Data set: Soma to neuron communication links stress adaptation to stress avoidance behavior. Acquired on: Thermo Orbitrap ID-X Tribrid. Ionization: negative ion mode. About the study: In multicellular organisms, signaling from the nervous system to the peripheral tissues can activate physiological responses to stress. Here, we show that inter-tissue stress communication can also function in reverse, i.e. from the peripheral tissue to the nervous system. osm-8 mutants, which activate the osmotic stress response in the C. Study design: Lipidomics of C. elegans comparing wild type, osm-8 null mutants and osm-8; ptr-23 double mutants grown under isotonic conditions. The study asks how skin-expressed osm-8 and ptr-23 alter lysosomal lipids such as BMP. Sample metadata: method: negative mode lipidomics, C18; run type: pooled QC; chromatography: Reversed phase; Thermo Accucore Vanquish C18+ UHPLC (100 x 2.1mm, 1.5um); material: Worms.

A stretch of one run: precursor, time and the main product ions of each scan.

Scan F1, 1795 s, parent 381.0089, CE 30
61.9884 41%
139.8456 22%
217.0036 100%
308.1977 19%
328.3049 17%

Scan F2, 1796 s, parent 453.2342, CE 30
61.9885 100%
200.8871 27%
412.3556 28%

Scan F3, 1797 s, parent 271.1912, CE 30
87.0088 85%
271.1920 100%

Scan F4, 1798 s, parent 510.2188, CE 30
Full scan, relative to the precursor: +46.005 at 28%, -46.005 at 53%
61.9883 100%
78.8743 22%
87.3271 20%
116.5180 20%

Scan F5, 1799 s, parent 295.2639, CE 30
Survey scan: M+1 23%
56.0069 10%
57.0093 10%
261.7865 12%
295.2633 100%

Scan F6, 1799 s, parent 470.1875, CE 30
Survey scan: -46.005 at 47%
61.9884 100%
70.9301 32%
92.6137 33%
233.9748 33%
257.3472 39%

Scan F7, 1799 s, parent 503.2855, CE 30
59.0138 100%
113.0605 65%
388.0792 56%
478.5339 62%

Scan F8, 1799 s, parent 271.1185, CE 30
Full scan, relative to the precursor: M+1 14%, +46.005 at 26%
87.0086 37%
103.0259 32%
119.0361 30%
271.1203 100%

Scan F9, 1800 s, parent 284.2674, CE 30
58.0075 11%
59.0140 15%
121.0299 13%
232.2575 10%
284.2665 100%

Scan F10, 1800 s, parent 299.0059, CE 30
59.0139 24%
66.9220 8%
87.0087 15%
217.0029 100%
